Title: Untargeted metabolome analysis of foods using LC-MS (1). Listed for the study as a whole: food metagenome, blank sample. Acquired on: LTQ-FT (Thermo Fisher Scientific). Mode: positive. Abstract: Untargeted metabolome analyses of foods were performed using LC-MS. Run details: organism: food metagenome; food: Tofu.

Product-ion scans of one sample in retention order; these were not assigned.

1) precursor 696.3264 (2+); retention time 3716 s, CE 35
538.6972[1000]
678.4088[785]
675.0721[766]
475.2844[766]
611.5435[568]
620.7009[554]
649.7945[518]
425.4238[510]
574.2700[432]
231.1492[423]
473.0924[373]
624.6554[372]
255.0614[372]
903.1628[200]

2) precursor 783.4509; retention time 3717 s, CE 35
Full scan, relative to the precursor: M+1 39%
766.5704[1000]
665.5049[514]
474.0251[219]
413.3308[195]
536.6574[153]
411.3851[95]
247.2167[76]
409.2957[69]

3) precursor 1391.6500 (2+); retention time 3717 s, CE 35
1989.8969[1000]
1999.4152[300]
1996.2605[187]
1932.6454[166]
1991.7340[165]
1940.8445[121]
1835.5131[114]
1973.7330[101]
1990.9174[101]
1803.8007[94]
1905.7577[94]
1960.0769[91]
1998.2120[89]
1376.8525[85]
1948.4962[69]
1971.1407[59]
1942.8782[57]
1872.6454[51]
1989.2263[49]
1963.3878[45]
1918.6678[42]

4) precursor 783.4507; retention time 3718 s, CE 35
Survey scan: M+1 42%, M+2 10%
615.3334[1000]
242.2492[669]
497.9404[455]
457.3860[382]
291.0780[341]

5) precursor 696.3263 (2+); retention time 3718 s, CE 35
836.1690[1000]
469.4409[819]
525.3206[815]
412.4880[588]
807.1973[501]
666.1674[466]
376.0728[347]
265.6454[289]
572.2104[264]
1039.4951[232]
477.4236[223]
505.5168[161]
822.7332[130]

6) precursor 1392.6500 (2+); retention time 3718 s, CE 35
1966.7477[1000]
1990.0660[973]
1959.0803[875]
1991.2074[860]
1948.2034[617]
1917.7045[520]
1955.3929[494]
1977.9642[196]
1994.8319[191]
1899.2469[167]
1973.5614[148]
1878.6527[141]
1957.8446[109]
1981.8043[108]
1985.2435[107]
1971.3059[107]
1972.6149[92]
1918.7218[86]
1965.9230[80]
1881.3302[65]
1913.8142[61]
1903.8402[60]
1744.7502[58]
1935.1394[52]
1363.4187[48]
1950.4753[45]
1577.7369[44]
1999.4886[43]

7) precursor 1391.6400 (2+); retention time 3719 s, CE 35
1985.4919[1000]
1999.0868[281]
1935.9935[140]
1997.8153[126]
1971.4646[121]
1864.3973[93]
1995.6801[75]
1972.6842[71]
1973.9037[65]
1999.7294[64]
1996.5831[58]
1898.8788[50]
1848.9895[45]
1982.7828[44]
1376.8604[41]

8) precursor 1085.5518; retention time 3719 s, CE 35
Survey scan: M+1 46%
1029.3511[1000]
467.0115[300]
877.3269[223]

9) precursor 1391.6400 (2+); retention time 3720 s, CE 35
1994.7322[1000]
1955.1158[134]
1996.2628[110]
1967.0032[101]
1989.6702[74]
1967.8176[52]
1377.1849[41]

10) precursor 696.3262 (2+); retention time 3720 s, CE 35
797.8937[1000]
660.6321[478]
493.0883[439]
678.3477[395]
555.3621[349]
1041.4141[241]
955.1838[223]
466.9836[223]
576.4835[210]
668.2458[188]
737.9367[182]
530.5065[175]
538.1281[174]
225.2029[170]
637.3504[170]
660.0064[131]
669.2862[97]
651.0079[95]
361.2101[83]
573.4183[80]
460.9771[80]
506.9876[73]
399.9878[58]

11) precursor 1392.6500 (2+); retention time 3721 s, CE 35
1832.8021[1000]
1977.0338[453]
1991.8831[360]
1848.1954[359]
1975.1711[295]
1949.9113[261]
1960.1173[240]
1853.8982[237]
1955.2010[173]
1970.1827[101]
1954.3871[91]
1966.4474[89]
1887.3036[87]
1993.7159[85]
1952.6583[85]
1740.2542[78]
1902.0422[67]
1815.4324[63]
1997.1678[62]
1945.1227[60]
1967.8049[58]
1943.1951[52]
1942.1355[50]
1968.4109[49]
1522.6627[48]
1994.7629[43]
1365.6816[42]
1419.4969[42]

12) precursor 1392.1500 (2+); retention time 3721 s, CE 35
1993.8069[1000]
1995.7961[793]
1945.8910[559]
1984.4056[496]
1954.1976[395]
1941.5499[354]
1991.6979[290]
1973.3019[167]
1886.1232[161]
1956.8746[161]
1933.2345[130]
1898.0383[126]
1895.1788[111]
1969.7772[111]
1989.6322[109]
1968.6248[88]
1940.5011[86]
1237.2954[75]
1930.6442[70]
1992.9016[66]
1999.0247[58]
1982.3904[54]
1988.7938[53]
1971.8182[42]

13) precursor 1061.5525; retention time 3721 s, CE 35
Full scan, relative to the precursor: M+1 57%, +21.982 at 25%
570.7058[1000]
930.0612[725]
293.6944[295]
777.6489[172]

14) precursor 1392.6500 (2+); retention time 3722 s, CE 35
1927.4301[1000]
1977.7357[388]
1982.7844[260]
1934.5164[246]
1952.3319[140]
1825.3885[122]
1904.9983[96]
1974.0764[83]
1983.7297[74]
1999.8624[73]
1995.8118[69]
1267.7168[67]
1839.4752[49]
1950.4615[49]
1262.3038[42]

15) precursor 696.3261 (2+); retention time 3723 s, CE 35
907.5752[1000]
599.1614[610]
662.0223[600]
678.4240[578]
474.2054[536]
636.3474[450]
565.2195[420]
548.7739[370]
525.7253[357]
413.9961[303]
655.0883[260]
508.3472[252]
823.5605[249]
255.5286[227]
780.5274[227]
609.3773[206]
366.2156[202]
1229.1315[194]
679.7526[190]
615.3763[177]
454.7079[162]
626.2141[151]
487.0751[127]

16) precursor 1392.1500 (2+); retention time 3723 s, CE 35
1956.6190[1000]
1982.5660[221]
1817.3611[205]
1995.8855[157]
1997.6227[145]
1967.9747[139]
1998.6218[135]
1972.2614[93]
1965.5709[81]
1911.7126[76]
1970.1896[65]
1979.4044[63]
1992.1383[56]
1695.9083[54]
1927.2770[50]
1377.6713[49]
1981.0126[46]
1943.3590[45]
1914.2678[44]
1898.4613[43]
1775.3900[41]

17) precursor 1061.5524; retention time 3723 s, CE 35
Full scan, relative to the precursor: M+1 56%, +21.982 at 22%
968.7080[1000]
1037.9062[961]
609.1055[339]
611.1338[319]
1030.0344[258]
876.9807[245]
930.3911[125]
486.0224[90]

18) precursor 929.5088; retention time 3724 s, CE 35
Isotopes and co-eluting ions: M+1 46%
739.2196[1000]
325.6909[738]
701.3601[437]
585.3225[363]
767.3232[316]
914.0090[292]

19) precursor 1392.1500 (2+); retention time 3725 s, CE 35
1940.3563[1000]
1985.2894[542]
1986.6793[402]
1929.3961[267]
1912.4069[220]
1952.7821[206]
1989.0377[184]
1998.2874[159]
1960.4193[148]
1999.7332[133]
1984.3893[119]
1908.5624[104]
1896.8483[79]
1994.1620[74]
1995.5795[74]
1987.6923[72]
1961.0914[68]
1996.8392[65]
1935.8533[62]
1873.6464[52]
1792.1047[49]
1756.5349[48]
1867.1692[48]

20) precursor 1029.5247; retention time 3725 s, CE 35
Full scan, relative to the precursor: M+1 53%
883.3827[1000]
418.2214[937]

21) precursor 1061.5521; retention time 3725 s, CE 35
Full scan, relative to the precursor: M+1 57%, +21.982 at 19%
497.9832[1000]
686.1726[535]
488.1293[335]
556.3129[331]

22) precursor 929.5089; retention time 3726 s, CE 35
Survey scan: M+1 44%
655.5418[1000]
913.1161[912]
595.4473[770]
507.5354[540]
701.2753[509]
798.3338[439]
883.5526[395]
425.4063[394]
559.0912[317]
589.4409[209]

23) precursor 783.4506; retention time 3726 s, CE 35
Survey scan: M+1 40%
703.1849[1000]
761.0191[531]
615.6011[421]
626.2885[359]
584.5544[349]
457.4761[311]
662.5242[232]
634.2031[181]
732.5428[177]

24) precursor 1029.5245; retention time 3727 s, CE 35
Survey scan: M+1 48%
425.0825[1000]
1008.4210[681]

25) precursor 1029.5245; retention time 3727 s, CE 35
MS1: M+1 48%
1013.8717[1000]
994.4292[197]
635.1460[193]
866.5109[156]
998.7964[143]
687.3778[89]
911.5983[62]

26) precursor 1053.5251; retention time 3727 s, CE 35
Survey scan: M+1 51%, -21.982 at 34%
1009.4395[1000]
508.1025[982]
907.2744[681]
717.6336[656]
784.1268[610]
427.7509[571]
701.7296[394]

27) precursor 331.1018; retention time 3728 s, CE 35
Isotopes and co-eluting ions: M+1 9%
168.8346[1000]
108.9739[133]
270.9131[79]
313.2476[72]
251.8129[58]

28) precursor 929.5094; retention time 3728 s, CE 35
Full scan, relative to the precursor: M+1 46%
802.9863[1000]
901.4431[757]
613.5693[637]
595.3438[354]
602.6582[257]
802.2266[255]

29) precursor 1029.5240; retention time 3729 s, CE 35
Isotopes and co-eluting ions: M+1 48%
1011.7266[1000]
705.3759[810]

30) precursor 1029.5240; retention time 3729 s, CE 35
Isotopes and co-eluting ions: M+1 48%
967.4491[1000]
780.8267[283]

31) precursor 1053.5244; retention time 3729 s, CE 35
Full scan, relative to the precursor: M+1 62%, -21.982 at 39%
717.3229[1000]
332.1704[971]
949.7094[906]
416.1311[905]
1009.9601[882]
301.1451[839]
1009.2378[813]
508.9471[760]
1007.1648[508]
979.1672[448]
450.4661[444]

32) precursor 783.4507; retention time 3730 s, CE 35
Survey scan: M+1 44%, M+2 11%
710.3472[1000]
658.9250[743]
761.2662[532]
290.9166[445]
616.2220[407]
641.5524[148]

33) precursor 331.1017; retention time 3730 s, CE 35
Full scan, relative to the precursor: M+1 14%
168.8896[1000]
210.8531[447]
313.1526[168]
108.9685[113]
168.1023[73]
126.9606[72]
254.9820[60]
301.3073[40]

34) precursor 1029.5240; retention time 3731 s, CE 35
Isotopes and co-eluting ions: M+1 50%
1012.3790[1000]
326.7415[630]
986.3534[525]
967.7467[332]

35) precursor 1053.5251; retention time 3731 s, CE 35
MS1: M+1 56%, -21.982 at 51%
548.5715[1000]
1009.4795[468]
940.2290[427]
1008.4282[257]
507.9064[252]

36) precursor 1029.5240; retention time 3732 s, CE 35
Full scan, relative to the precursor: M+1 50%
1018.0437[1000]
882.7875[692]
849.4575[330]
765.2778[243]
995.2667[232]
599.1714[190]
934.6365[176]
624.3947[115]
992.9048[108]

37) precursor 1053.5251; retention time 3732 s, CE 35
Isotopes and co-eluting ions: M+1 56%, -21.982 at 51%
1010.7068[1000]
1004.3589[850]
837.7910[829]
810.3788[734]
325.8551[337]
968.8715[280]

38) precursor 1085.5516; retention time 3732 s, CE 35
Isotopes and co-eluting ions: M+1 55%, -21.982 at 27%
664.2642[1000]
628.4791[986]
1019.2070[916]
792.5298[869]
630.5563[759]
1064.9148[701]
1039.2322[551]
884.5292[259]

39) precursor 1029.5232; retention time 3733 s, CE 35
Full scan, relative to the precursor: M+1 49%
1000.4597[1000]
1008.0574[415]
938.5085[298]
1003.3945[203]

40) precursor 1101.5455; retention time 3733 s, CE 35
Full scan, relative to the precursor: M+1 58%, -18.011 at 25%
1003.5507[1000]
985.8022[885]
388.1576[588]
967.5005[533]
800.8617[453]

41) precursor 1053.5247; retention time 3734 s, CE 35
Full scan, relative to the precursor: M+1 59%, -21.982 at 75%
683.6557[1000]
609.6880[389]

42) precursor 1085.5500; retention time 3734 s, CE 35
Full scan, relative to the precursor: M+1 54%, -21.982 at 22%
939.3019[1000]
370.7186[265]
520.8323[234]
838.6686[155]
860.8909[106]

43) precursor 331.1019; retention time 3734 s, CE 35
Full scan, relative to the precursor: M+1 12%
168.8653[1000]
210.8370[435]
313.1843[232]
108.9512[141]
254.9990[102]
280.9894[50]
289.0530[43]

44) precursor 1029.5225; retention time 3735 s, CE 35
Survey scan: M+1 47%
1006.1409[1000]
995.5686[358]
566.9581[341]
1005.3020[330]
446.8500[293]
714.1763[279]
868.5444[261]
915.8357[229]
560.8771[156]

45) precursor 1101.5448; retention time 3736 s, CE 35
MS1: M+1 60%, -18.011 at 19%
1020.1624[1000]
798.8557[643]
1083.1495[515]
595.1185[351]

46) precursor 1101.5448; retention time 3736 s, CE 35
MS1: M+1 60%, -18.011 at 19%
661.1372[1000]
939.5800[250]

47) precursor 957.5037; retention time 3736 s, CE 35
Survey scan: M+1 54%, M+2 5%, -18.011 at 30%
929.9422[1000]
485.0842[865]
474.2797[707]
795.4345[633]
837.6430[586]
853.3485[564]
613.1547[496]
897.6498[305]
369.2852[231]
614.5032[188]
532.3712[188]
879.0669[144]
896.8141[144]

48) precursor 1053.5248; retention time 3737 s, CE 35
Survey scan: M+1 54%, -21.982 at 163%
1010.6418[1000]
1009.4364[147]
745.9392[135]
806.3995[91]
770.9005[87]
735.7585[85]
562.3284[64]
509.2602[41]

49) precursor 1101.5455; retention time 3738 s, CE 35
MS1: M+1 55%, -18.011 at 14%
925.0365[1000]

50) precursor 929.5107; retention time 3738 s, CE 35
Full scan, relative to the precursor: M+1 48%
893.8967[1000]
771.0224[800]
911.1268[591]
867.3726[576]
706.9332[557]
758.2493[359]
651.7571[205]

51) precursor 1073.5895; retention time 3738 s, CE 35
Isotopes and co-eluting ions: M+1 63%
1029.5607[1000]
970.9812[664]
748.0869[566]
692.5123[507]
1019.6592[408]
